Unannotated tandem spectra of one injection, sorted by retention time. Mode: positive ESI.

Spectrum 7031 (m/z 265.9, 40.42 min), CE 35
249.1	100

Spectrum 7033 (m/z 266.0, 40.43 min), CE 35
249.1	100

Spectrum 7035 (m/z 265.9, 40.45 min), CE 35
249.0	100

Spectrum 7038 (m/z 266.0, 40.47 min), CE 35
249.1	100

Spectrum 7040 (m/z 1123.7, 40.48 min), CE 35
994.6	8
1065.6	100
1066.6	59
1067.6	19
1105.6	22
1106.7	14
1107.7	6

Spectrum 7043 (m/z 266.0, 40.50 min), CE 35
249.1	100

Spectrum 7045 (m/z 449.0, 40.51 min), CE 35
287.1	100

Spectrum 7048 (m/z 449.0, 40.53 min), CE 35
287.1	100

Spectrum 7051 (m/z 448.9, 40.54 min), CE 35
287.1	100

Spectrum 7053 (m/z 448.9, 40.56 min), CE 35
287.1	100

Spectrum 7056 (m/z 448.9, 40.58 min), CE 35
287.1	100

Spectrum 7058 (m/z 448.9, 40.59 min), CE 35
287.1	100

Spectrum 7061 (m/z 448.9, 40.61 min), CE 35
287.1	100

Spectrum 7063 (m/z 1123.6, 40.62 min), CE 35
994.6	8
995.5	4
1065.6	100
1066.6	69
1067.7	20
1105.7	23
1106.7	16

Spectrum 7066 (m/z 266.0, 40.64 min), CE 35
249.1	100

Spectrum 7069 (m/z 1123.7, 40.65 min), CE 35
994.6	7
995.6	5
1037.6	4
1065.6	100
1066.6	67
1067.6	20
1105.6	25
1106.6	16
1107.6	5

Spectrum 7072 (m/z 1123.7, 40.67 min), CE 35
994.6	6
1065.6	100
1066.6	57
1067.6	20
1105.7	23
1106.7	16
1107.7	6

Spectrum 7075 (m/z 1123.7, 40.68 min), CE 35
994.5	7
995.5	4
1065.6	100
1066.6	51
1067.6	19
1105.7	21
1106.7	14
1107.8	6

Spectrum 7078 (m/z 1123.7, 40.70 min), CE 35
994.6	7
995.6	4
1065.7	100
1066.6	60
1067.6	18
1105.7	22
1106.7	15
1107.7	5

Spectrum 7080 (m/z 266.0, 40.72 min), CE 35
249.1	100

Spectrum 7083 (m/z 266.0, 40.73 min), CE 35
249.1	100

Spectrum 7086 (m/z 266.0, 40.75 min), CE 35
249.1	100

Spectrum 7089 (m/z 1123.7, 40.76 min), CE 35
994.5	6
995.6	5
1065.6	100
1066.7	68
1067.6	19
1105.6	26
1106.7	15
1107.7	6

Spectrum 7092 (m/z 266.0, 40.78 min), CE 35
249.1	100

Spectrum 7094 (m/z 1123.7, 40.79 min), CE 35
994.6	6
1065.6	100
1066.6	56
1067.7	19
1105.7	21
1106.7	15
1107.7	5

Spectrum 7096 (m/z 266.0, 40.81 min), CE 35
249.0	100

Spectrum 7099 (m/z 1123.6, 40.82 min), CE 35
994.6	7
1037.7	4
1065.6	100
1066.6	66
1067.8	16
1105.6	23
1106.7	16

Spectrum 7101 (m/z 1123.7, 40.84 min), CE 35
994.7	7
1065.6	100
1066.7	64
1067.7	19
1105.7	20
1106.7	15
1107.8	5

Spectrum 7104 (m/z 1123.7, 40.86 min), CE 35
994.6	7
995.6	5
1065.7	100
1066.6	56
1067.7	21
1095.6	4
1105.7	24
1106.7	14
1107.7	6

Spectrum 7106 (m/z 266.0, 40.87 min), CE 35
249.0	100

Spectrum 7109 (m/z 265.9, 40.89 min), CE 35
249.1	100

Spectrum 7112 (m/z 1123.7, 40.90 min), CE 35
994.5	7
1037.6	4
1065.6	100
1066.6	56
1067.6	20
1095.7	4
1105.6	23
1106.7	15
1107.7	4

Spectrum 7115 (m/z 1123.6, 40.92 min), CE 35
994.6	7
995.6	5
1065.6	100
1066.7	61
1067.8	18
1105.7	24
1106.7	14
1107.8	6

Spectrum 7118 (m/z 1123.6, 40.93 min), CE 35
994.6	8
995.6	4
1065.6	100
1066.7	60
1067.6	19
1105.7	24
1106.7	15
1107.8	6

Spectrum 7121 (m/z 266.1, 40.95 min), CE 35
249.0	100

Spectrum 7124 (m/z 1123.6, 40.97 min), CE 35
994.6	8
1037.7	4
1065.7	100
1066.6	56
1067.6	20
1105.7	23
1106.7	14
1107.8	5

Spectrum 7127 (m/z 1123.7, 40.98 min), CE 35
994.6	7
1065.6	100
1066.6	60
1067.7	20
1105.6	25
1106.7	16
1107.7	5

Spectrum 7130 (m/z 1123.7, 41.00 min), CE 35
994.6	7
1037.7	4
1065.6	100
1066.6	63
1067.8	22
1105.7	24
1106.7	16
1107.7	6

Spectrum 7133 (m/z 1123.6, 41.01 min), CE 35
994.5	9
995.5	5
1037.6	4
1065.6	100
1066.6	65
1067.7	18
1105.6	24
1106.7	16
1107.7	5

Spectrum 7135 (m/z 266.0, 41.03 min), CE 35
249.0	100

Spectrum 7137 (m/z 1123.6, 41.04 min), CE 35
994.6	6
1065.7	100
1066.6	57
1067.6	20
1095.6	4
1105.6	24
1106.7	15
1107.7	5

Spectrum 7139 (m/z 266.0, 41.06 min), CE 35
249.0	100

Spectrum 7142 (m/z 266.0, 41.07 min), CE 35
249.0	100

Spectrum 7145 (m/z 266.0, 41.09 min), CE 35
249.1	100

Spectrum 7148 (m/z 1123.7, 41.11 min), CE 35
994.6	6
995.6	5
1065.6	100
1066.6	62
1067.7	18
1105.6	24
1106.6	17
1107.6	5

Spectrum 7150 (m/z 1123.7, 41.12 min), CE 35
994.6	7
1065.7	100
1066.6	65
1067.6	20
1105.6	23
1106.6	18
1107.7	5

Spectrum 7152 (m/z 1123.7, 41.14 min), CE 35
994.6	9
995.7	4
1065.6	100
1066.6	68
1067.6	19
1095.6	4
1105.7	27
1106.7	15
1107.7	8

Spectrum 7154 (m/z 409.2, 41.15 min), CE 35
331.3	52
345.3	5
353.8	33
386.8	100
387.8	6
395.4	35
400.3	26

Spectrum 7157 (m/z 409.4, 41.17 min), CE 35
331.4	51
332.3	6
345.0	6
353.8	41
386.8	100
387.8	10
391.8	6
395.2	20
395.8	14
400.4	36

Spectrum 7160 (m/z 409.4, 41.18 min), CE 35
331.4	53
332.3	5
345.1	5
353.8	32
386.8	100
387.8	6
395.2	29
395.9	12
400.4	39

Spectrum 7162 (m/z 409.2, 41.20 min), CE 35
129.1	6
331.3	34
331.9	17
345.3	6
353.6	19
354.3	12
386.8	100
387.9	9
395.4	37
396.5	4
400.4	32

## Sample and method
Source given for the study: Lotus japonicus
Acquired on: LTQ-FT (Thermo Fisher Scientific)
This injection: ecotype: B-129; organism: Lotus japonicus; tissue: stem
Study: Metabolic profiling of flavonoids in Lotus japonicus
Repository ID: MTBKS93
